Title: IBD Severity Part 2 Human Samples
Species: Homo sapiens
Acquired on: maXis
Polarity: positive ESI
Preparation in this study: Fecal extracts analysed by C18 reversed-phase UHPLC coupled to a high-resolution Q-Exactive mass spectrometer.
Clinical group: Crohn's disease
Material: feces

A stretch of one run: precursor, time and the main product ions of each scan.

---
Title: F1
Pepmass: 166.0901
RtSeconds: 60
mz_values: [121.084,120.082,118.066,105.046,104.059,103.055,102.047,95.050,93.071,91.055,84.961,81.033,79.056,77.040]
intensity_values: [44,477,25,75,75,999,37,103,70,220,126,24,84,205]

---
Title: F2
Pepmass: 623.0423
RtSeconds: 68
mz_values: [558.016,541.008,540.006,477.990,475.994,457.984,455.989,415.974,413.978,395.967,393.972,351.961,331.954,289.947]
intensity_values: [330,106,999,333,200,56,158,119,99,49,179,66,98,54]

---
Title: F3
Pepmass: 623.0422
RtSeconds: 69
mz_values: [623.033,558.016,541.010,540.006,477.990,475.993,457.988,455.990,415.973,413.977,393.971,351.960,331.954,289.944]
intensity_values: [999,288,87,838,295,204,38,148,116,94,160,42,55,41]

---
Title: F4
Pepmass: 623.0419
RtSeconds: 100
mz_values: [558.018,541.009,540.006,477.990,475.993,457.985,455.987,415.972,413.979,393.973,351.961,331.956]
intensity_values: [326,132,999,400,223,57,146,125,108,165,69,92]

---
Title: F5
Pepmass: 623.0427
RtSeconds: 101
mz_values: [558.018,541.009,540.008,478.986,477.989,475.996,457.984,455.989,415.971,413.978,393.972,351.961,331.956,269.939]
intensity_values: [268,126,999,66,297,174,55,142,96,103,153,91,84,46]

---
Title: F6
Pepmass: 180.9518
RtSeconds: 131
mz_values: [136.956,131.975,130.967,118.943,113.964,100.933,97.970,90.948,84.961,74.954,72.938,71.930,56.943,55.936]
intensity_values: [149,437,154,380,534,206,749,248,210,131,839,368,866,999]

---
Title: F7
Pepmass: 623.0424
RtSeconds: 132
mz_values: [558.016,541.008,540.007,477.991,475.994,457.983,455.988,415.973,413.978,393.973,351.959,331.954,289.945,269.938]
intensity_values: [292,102,999,308,167,60,145,121,87,182,41,96,50,44]

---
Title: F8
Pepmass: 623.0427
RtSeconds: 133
mz_values: [558.017,541.011,540.007,478.988,477.989,475.996,457.982,455.988,415.972,413.980,393.971,353.957,351.962,331.954]
intensity_values: [337,144,999,71,348,174,66,168,129,101,173,56,51,63]

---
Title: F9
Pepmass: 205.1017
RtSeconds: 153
mz_values: [170.062,159.093,146.061,144.081,143.074,142.066,132.082,130.066,119.069,118.066,117.058,116.058,115.055,91.055]
intensity_values: [55,74,178,188,475,217,207,251,71,999,414,110,467,256]

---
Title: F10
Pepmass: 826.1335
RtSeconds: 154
mz_values: [644.020,624.041,623.030,622.031,621.948,563.746,205.098,204.083,188.071]
intensity_values: [38,49,158,999,46,39,210,75,203]

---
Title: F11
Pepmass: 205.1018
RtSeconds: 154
mz_values: [170.058,146.061,144.081,143.074,142.066,132.082,130.066,128.051,119.069,118.066,117.058,116.060,115.055,91.055]
intensity_values: [53,206,147,470,249,179,260,45,47,999,421,114,617,328]

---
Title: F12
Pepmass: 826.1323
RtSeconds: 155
mz_values: [623.023,622.029,458.051,249.057,227.082,207.106,206.098,205.097,188.071]
intensity_values: [247,999,45,57,54,63,85,103,370]

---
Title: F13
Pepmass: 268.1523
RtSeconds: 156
mz_values: [244.166,239.941,175.023,157.098,129.100,121.083,120.082,84.082,70.067]
intensity_values: [161,55,54,236,74,90,999,109,214]

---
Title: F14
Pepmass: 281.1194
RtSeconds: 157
mz_values: [167.016,166.086,149.060,146.062,130.066,121.085,120.081,107.051,104.061,103.055,93.073,84.960,79.055]
intensity_values: [20,29,28,25,40,117,999,24,42,126,26,20,35]

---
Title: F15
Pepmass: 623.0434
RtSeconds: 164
mz_values: [558.018,541.009,540.007,477.990,475.996,455.987,415.973,413.978,393.970,353.959,351.960,331.955]
intensity_values: [301,139,999,381,193,199,157,130,176,45,52,76]

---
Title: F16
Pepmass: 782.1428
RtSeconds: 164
mz_values: [623.024,622.032,615.128,162.114,161.108,157.086,145.085,144.082]
intensity_values: [27,314,24,81,482,51,76,999]

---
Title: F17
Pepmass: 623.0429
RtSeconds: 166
mz_values: [559.020,558.017,541.009,540.006,477.989,475.995,457.983,455.987,415.975,413.977,393.972,354.940,351.962,331.957]
intensity_values: [50,292,103,999,328,207,40,168,127,85,163,41,58,63]

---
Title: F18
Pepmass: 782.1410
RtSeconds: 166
mz_values: [624.037,623.019,622.029,162.112,161.107,158.086,157.080,145.088,144.082,143.072]
intensity_values: [29,51,154,120,355,38,45,69,999,29]

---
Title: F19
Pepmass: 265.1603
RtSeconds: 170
mz_values: [121.085,120.082,105.046,104.061,103.054,91.054,84.966,79.056,72.082]
intensity_values: [123,999,30,37,329,31,33,30,67]

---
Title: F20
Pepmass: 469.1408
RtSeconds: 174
mz_values: [451.122,409.102,347.093,307.082,302.894,275.078,261.058,243.050,235.106,203.054]
intensity_values: [890,318,999,895,346,357,511,335,329,483]

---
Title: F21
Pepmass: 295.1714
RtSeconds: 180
mz_values: [176.937,137.082,136.077,125.060,119.049,118.066,110.073,107.050,93.066,91.054,84.961]
intensity_values: [41,50,999,41,218,72,42,73,47,300,52]

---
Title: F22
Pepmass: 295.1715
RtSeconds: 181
mz_values: [176.932,163.910,140.913,137.083,136.077,120.054,119.049,109.044,107.050,92.057,91.055,84.960]
intensity_values: [60,47,78,105,999,70,291,47,159,94,789,63]

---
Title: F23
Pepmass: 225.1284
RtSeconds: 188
mz_values: [152.035,140.956,136.115,134.096,132.082,123.017,122.024,118.064,108.046,94.030,84.961,81.055,80.051]
intensity_values: [109,49,146,128,67,63,999,62,137,210,126,72,390]

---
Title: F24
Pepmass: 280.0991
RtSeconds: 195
mz_values: [213.114,204.046,186.035,156.013,125.091,125.073,124.088,120.081,109.048,108.045,107.060,96.069,92.050,65.039]
intensity_values: [173,110,110,131,129,88,999,361,91,747,80,81,653,82]

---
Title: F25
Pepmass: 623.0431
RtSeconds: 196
mz_values: [558.016,541.009,540.007,477.990,475.995,457.982,455.988,415.973,413.978,393.972,353.958,351.961,331.953,289.945]
intensity_values: [306,119,999,415,179,58,194,115,104,195,48,76,83,54]

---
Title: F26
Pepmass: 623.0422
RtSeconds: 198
mz_values: [623.033,558.018,541.010,540.006,477.989,475.996,457.985,455.990,415.972,413.978,393.971,351.960,331.955]
intensity_values: [999,211,110,759,280,141,53,148,80,79,136,35,80]

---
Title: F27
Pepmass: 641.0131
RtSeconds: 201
mz_values: [641.006,639.344,602.026,349.779,328.996]
intensity_values: [801,249,999,257,270]

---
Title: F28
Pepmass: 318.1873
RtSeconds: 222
mz_values: [273.024,255.107,170.062,163.038,159.092,144.081,142.064,141.108,132.082,131.066,130.066,124.077,119.076,117.058]
intensity_values: [69,60,136,168,999,312,79,53,810,54,155,197,54,160]

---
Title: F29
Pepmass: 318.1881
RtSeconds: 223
mz_values: [170.064,163.039,160.098,160.077,159.093,144.082,142.066,133.993,133.084,132.082,130.066,117.059,115.057,102.973]
intensity_values: [120,50,117,58,999,289,365,52,56,657,274,51,60,49]

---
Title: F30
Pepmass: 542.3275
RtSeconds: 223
mz_values: [471.840,340.998,230.159,229.155,201.086,183.082,173.092,156.080,86.097,70.067]
intensity_values: [34,32,152,999,277,46,91,31,47,129]

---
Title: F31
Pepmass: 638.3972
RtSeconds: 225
mz_values: [619.955,602.028,582.021,540.004,426.275,425.273,311.174,216.142,215.140,214.120,186.121,183.151,141.105]
intensity_values: [61,81,54,74,60,157,139,149,999,260,109,125,65]

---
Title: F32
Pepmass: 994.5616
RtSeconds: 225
mz_values: [774.928,771.370,770.378,769.386,768.378,671.323,324.225]
intensity_values: [21,31,78,360,999,67,22]

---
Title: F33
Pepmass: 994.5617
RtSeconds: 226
mz_values: [770.388,769.383,768.378,768.267,734.411,671.337,324.233,195.116]
intensity_values: [91,518,999,23,37,84,23,23]

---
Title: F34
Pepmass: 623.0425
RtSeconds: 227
mz_values: [559.019,558.016,541.008,540.007,478.993,477.989,475.993,457.978,455.990,415.972,413.977,393.973,351.960,331.954]
intensity_values: [48,340,137,999,50,342,208,54,193,109,89,162,71,114]

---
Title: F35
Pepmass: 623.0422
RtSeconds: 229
mz_values: [623.033,559.021,558.018,541.008,540.006,477.991,475.995,457.983,455.988,415.973,413.978,393.972,351.961,331.954]
intensity_values: [999,37,215,83,776,299,155,46,114,67,60,125,44,54]

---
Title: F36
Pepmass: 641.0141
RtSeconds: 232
mz_values: [602.023,572.673,550.806]
intensity_values: [999,206,235]

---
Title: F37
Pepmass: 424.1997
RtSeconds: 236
mz_values: [346.887,346.107,331.212,331.089,316.060,303.175,301.125,240.084,181.103,180.103,158.965,124.075]
intensity_values: [74,165,63,112,117,104,61,51,68,999,56,266]

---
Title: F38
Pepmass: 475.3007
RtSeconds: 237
mz_values: [369.414,232.930,230.159,229.156,219.151,183.153,121.084,120.082,86.096,70.066]
intensity_values: [52,56,92,999,161,51,87,713,53,390]

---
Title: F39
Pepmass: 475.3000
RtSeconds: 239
mz_values: [349.221,231.155,230.160,229.156,220.156,219.151,183.148,135.004,121.086,120.081,103.056,72.082,70.994,70.066]
intensity_values: [26,32,156,999,40,135,60,22,23,366,28,77,26,346]

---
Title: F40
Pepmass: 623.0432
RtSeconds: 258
mz_values: [558.017,541.010,540.007,477.989,475.994,457.984,455.987,415.973,413.977,393.971,351.962,331.955,289.945,125.992]
intensity_values: [298,87,999,353,186,51,200,109,129,163,72,59,45,51]

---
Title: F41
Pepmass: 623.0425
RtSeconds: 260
mz_values: [558.015,541.007,540.006,478.990,477.990,475.992,457.985,455.987,415.973,413.977,393.971,351.962,331.954,289.945]
intensity_values: [213,109,999,40,310,176,53,159,132,101,199,46,87,67]

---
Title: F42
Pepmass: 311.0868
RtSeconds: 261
mz_values: [245.105,230.079,218.023,173.059,157.081,156.078,156.012,155.070,154.062,141.055,108.045,92.050,68.050,65.039]
intensity_values: [66,59,79,68,64,999,196,55,164,75,607,390,36,39]

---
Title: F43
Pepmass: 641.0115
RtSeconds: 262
mz_values: [641.009,602.023,580.201,579.193,545.059,345.145,314.079,313.077,267.136,230.156,229.156,226.954]
intensity_values: [416,999,307,689,166,151,174,804,299,213,533,156]

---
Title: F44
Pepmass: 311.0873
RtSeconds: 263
mz_values: [245.105,230.080,173.060,156.078,156.012,155.068,154.062,141.054,127.050,126.067,109.049,108.045,93.056,92.050]
intensity_values: [62,48,164,999,234,85,154,96,55,52,48,710,57,414]

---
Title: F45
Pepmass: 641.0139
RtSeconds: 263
mz_values: [615.327,602.024,580.203,579.200,345.147,313.067,229.155]
intensity_values: [254,656,461,432,309,635,999]

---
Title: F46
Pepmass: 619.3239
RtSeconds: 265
mz_values: [558.017,541.009,540.007,477.991,475.994,464.218,455.989,415.970,413.978,393.971,374.182,373.177,351.961,331.954]
intensity_values: [320,92,999,354,200,67,164,110,127,174,71,380,75,69]

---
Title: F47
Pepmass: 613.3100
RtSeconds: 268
mz_values: [611.281,490.233,489.229,488.219,373.175,367.168,366.152,365.149,343.174,325.155,323.137,321.157,313.151,202.086]
intensity_values: [425,101,52,87,97,46,197,999,51,90,45,76,60,67]

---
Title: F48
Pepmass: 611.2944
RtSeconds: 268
mz_values: [504.186,490.230,489.228,488.211,367.150,366.153,365.147,344.172,343.164,325.150,321.160,311.133,279.149,202.083]
intensity_values: [41,82,138,119,61,338,999,63,102,42,74,40,54,54]

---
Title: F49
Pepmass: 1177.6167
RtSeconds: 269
mz_values: [1067.061,1055.372,1054.625,867.276,644.014,591.305,590.311,589.304,588.291,587.286]
intensity_values: [55,50,56,50,85,203,318,999,117,201]

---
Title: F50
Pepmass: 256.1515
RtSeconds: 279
mz_values: [162.114,145.104,144.103,131.086,119.086,117.072,107.086,107.051,105.071,95.087,93.070,91.054,85.029,79.055]
intensity_values: [767,218,491,228,184,195,133,215,190,169,299,351,999,198]

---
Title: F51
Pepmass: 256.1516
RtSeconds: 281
mz_values: [162.113,145.101,144.104,133.067,131.087,119.087,117.071,107.050,105.070,93.071,91.055,85.029,81.072,79.055]
intensity_values: [646,163,344,121,298,122,178,138,218,261,371,999,165,237]

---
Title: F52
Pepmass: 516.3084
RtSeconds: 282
mz_values: [463.272,462.268,338.254,337.254,319.243,241.195,227.178,227.145,213.166,209.133,208.065,199.150,157.100,126.023]
intensity_values: [199,861,185,999,442,186,191,441,204,385,401,228,166,671]

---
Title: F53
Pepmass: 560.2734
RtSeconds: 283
mz_values: [558.242,557.251,524.233,506.237,504.172,432.276,385.016,369.147,305.941,144.110]
intensity_values: [804,999,548,676,466,436,473,428,518,503]

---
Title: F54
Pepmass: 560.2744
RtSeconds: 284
mz_values: [558.237,557.253,525.243,524.236,338.255,133.089,124.079,102.070,58.039]
intensity_values: [807,771,308,303,303,999,771,909,335]

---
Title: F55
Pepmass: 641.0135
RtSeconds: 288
mz_values: [602.018,254.140,210.118,199.123,188.102,177.113,168.109,166.093,155.099,146.094,133.087,124.082,102.068,89.060]
intensity_values: [142,137,238,196,166,616,213,190,210,426,999,746,280,331]

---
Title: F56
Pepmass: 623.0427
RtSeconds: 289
mz_values: [558.016,541.009,540.007,477.989,475.993,457.981,455.987,415.975,413.977,393.971,353.954,351.964,331.956,289.943]
intensity_values: [361,142,999,391,180,82,175,113,116,150,60,51,91,48]

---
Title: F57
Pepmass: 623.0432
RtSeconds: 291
mz_values: [558.016,541.012,540.007,477.990,475.995,457.982,455.989,415.974,413.977,393.974,351.962,331.956,289.943]
intensity_values: [392,142,999,360,206,71,183,138,111,190,65,92,57]

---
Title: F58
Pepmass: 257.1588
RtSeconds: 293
mz_values: [165.092,162.113,147.083,144.104,133.064,119.086,107.084,105.072,103.041,93.070,91.055,86.033,85.029,81.071]
intensity_values: [118,762,124,263,144,180,105,316,132,210,155,102,999,135]

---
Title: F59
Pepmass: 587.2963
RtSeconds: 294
mz_values: [466.227,465.225,464.218,463.210,462.201,421.234,419.221,406.216,405.206,392.206,349.212,348.206,346.192,299.139]
intensity_values: [257,798,999,206,255,232,102,269,107,193,127,302,203,146]

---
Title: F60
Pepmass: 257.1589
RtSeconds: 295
mz_values: [162.114,144.104,121.067,119.085,107.087,107.049,105.072,103.042,91.055,85.030,81.071,79.054,67.055,60.081]
intensity_values: [596,279,242,134,125,108,164,164,182,999,121,102,123,130]

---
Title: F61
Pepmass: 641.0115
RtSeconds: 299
mz_values: [637.353,602.032,102.070]
intensity_values: [588,999,373]

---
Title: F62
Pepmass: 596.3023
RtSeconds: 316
mz_values: [596.297,594.340,594.277,578.282,427.136,396.467,369.321,299.141,74.062]
intensity_values: [999,66,63,64,53,60,66,55,62]

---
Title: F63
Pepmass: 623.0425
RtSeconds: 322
mz_values: [558.018,541.010,540.007,478.986,477.990,475.995,457.983,455.990,415.973,413.977,393.970,351.959,331.954,289.943]
intensity_values: [327,137,999,41,320,166,64,140,141,85,169,58,87,46]

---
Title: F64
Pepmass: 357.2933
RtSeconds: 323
mz_values: [340.260,298.237,297.254,254.248,175.119,158.094,157.110,130.100,116.072,113.071,112.088,95.087,72.081,70.067]
intensity_values: [196,349,158,153,322,999,105,220,772,104,221,110,138,435]

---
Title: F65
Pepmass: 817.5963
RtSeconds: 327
mz_values: [391.285,375.280,374.278,373.275,357.271,356.268,355.264,337.254]
intensity_values: [39,33,252,936,36,265,999,35]

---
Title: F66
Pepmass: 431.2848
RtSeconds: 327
mz_values: [429.232,412.225,411.221,394.218,393.212,356.269,355.264,254.205,239.179,227.180,213.164,159.117,147.118,145.102]
intensity_values: [767,207,766,118,405,413,999,93,100,121,136,105,111,118]

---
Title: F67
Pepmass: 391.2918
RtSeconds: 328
mz_values: [356.268,355.265,213.165,199.149,161.133,159.118,157.103,147.118,145.103,133.102,121.101,119.086,107.086,105.071]
intensity_values: [271,999,408,151,264,241,149,238,235,249,150,271,180,194]

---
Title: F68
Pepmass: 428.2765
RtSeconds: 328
mz_values: [411.220,373.276,357.271,356.268,355.264,337.254,245.154,213.165,199.149,159.118]
intensity_values: [27,72,41,259,999,33,30,32,21,25]

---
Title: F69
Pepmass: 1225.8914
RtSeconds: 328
mz_values: [820.592,819.589,818.586,817.582,800.575,799.572,781.562,391.286,374.279,373.275,356.267,355.265]
intensity_values: [31,140,542,999,70,127,28,48,99,386,23,87]

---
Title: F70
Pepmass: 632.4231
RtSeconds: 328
mz_values: [465.254,447.242,437.776,437.274,431.279,428.772,428.268,419.263,410.260,374.279,373.275,357.270,356.267,355.264]
intensity_values: [132,57,50,68,51,46,56,43,50,115,448,41,251,999]

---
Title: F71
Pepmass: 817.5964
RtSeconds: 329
mz_values: [391.285,375.281,374.278,373.275,357.271,356.268,355.264,337.254]
intensity_values: [47,40,267,989,33,268,999,44]

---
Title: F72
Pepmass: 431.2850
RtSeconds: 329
mz_values: [429.232,412.224,411.221,394.214,393.213,356.267,355.264,254.203,245.156,227.181,213.164,159.117,147.119,145.103]
intensity_values: [638,242,628,144,380,464,999,95,108,119,155,102,137,118]

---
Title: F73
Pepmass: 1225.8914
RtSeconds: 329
mz_values: [820.591,819.589,818.586,817.582,801.577,800.573,799.572,781.559,391.285,374.278,373.274,356.267,355.265]
intensity_values: [32,152,517,999,22,59,123,27,46,86,343,21,85]

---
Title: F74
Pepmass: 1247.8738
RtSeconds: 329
mz_values: [856.534,855.531,842.574,841.570,840.567,839.564,818.587,817.583,632.914,632.412,432.282,431.278,426.323,373.275]
intensity_values: [23,39,30,149,536,999,52,44,32,33,79,270,25,26]

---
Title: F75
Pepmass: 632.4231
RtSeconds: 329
mz_values: [623.407,465.252,447.243,437.777,437.275,431.276,428.270,419.264,410.261,391.284,374.277,373.274,356.269,355.264]
intensity_values: [40,116,59,54,63,64,72,45,37,35,106,457,308,999]

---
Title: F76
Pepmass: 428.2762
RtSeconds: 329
mz_values: [411.221,374.280,373.276,357.271,356.267,355.264,337.254,319.244,247.171,245.156,213.165,147.118]
intensity_values: [26,21,65,34,260,999,33,21,21,38,25,25]

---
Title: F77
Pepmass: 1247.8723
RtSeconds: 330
mz_values: [855.530,842.573,841.573,840.567,839.564,818.583,817.583,632.918,432.284,431.277,426.323]
intensity_values: [27,30,148,511,999,57,40,22,90,343,23]

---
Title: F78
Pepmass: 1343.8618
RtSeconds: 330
mz_values: [842.572,841.571,840.568,839.564,431.275]
intensity_values: [40,145,509,999,30]

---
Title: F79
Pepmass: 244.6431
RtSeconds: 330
mz_values: [233.130,224.126,215.121,206.114,203.105,197.109,177.086,176.084,170.079,145.101,107.086,105.071,97.969,81.071]
intensity_values: [289,999,655,488,220,331,227,226,583,225,409,363,219,442]

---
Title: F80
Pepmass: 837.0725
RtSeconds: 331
mz_values: [817.580,632.411,449.287,433.291,432.282,431.278,429.266,427.325,426.322,373.272,355.263]
intensity_values: [33,39,61,26,179,999,22,21,69,40,25]

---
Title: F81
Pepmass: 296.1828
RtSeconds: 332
mz_values: [256.157,162.114,145.104,144.103,131.087,119.086,117.071,107.086,105.071,93.071,91.055,85.030,81.070,79.056]
intensity_values: [94,265,126,356,152,228,205,133,321,212,246,999,96,99]

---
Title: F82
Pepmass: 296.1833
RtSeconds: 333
mz_values: [162.114,145.104,144.104,133.101,131.085,129.072,119.086,117.071,107.086,105.070,93.071,91.055,85.030,79.055]
intensity_values: [342,166,334,172,228,181,189,214,146,315,253,401,999,203]

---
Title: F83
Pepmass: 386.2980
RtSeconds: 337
mz_values: [183.175,165.165,144.103,123.117,109.102,97.102,96.091,95.086,85.066,85.029,83.087,81.071,67.055,58.066]
intensity_values: [172,177,142,132,584,92,39,999,47,52,153,169,134,42]

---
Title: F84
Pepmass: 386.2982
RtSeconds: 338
mz_values: [183.176,165.165,144.103,123.118,110.104,109.102,96.089,95.086,85.029,83.086,82.073,81.071,79.056,67.055]
intensity_values: [263,225,123,261,40,816,123,999,121,176,35,182,56,200]

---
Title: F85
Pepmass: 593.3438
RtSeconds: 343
mz_values: [573.298,555.266,469.258,468.257,467.240,440.830,344.176,343.169,304.174,303.171,269.126,200.187,181.109,180.103]
intensity_values: [38,46,54,148,32,32,96,74,98,462,27,30,79,999]

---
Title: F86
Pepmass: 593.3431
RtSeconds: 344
mz_values: [555.254,469.252,468.250,345.179,344.174,343.167,304.173,303.172,302.159,301.156,205.097,181.106,180.102,124.077]
intensity_values: [25,43,159,35,131,210,132,530,45,258,26,101,999,55]

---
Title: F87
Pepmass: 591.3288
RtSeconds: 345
mz_values: [469.254,468.250,466.234,345.177,344.174,343.167,304.175,303.172,302.160,301.156,181.105,180.103,124.077,122.060]
intensity_values: [34,94,42,30,158,215,57,409,37,319,125,999,44,22]

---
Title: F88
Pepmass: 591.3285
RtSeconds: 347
mz_values: [468.247,466.235,345.174,344.173,343.165,304.173,303.172,302.158,301.156,181.107,180.103,164.071,124.077,122.061]
intensity_values: [100,70,43,163,288,59,280,87,457,120,999,40,38,61]

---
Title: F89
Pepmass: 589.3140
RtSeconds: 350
mz_values: [587.306,511.341,468.251,467.251,466.231,344.170,343.167,322.885,302.158,301.158,181.106,180.103,164.071,122.062]
intensity_values: [42,117,59,45,136,142,313,42,155,675,90,999,57,62]

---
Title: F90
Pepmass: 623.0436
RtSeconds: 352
mz_values: [558.017,541.009,540.006,477.990,475.994,457.986,455.986,415.973,413.976,393.970,351.963,331.952]
intensity_values: [337,119,999,331,171,66,166,115,94,208,70,90]

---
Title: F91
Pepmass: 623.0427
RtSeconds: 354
mz_values: [559.024,558.016,541.007,540.006,477.990,475.993,455.988,415.972,413.978,393.972,351.961,331.952,289.943]
intensity_values: [51,322,133,999,337,159,136,96,94,153,49,95,88]
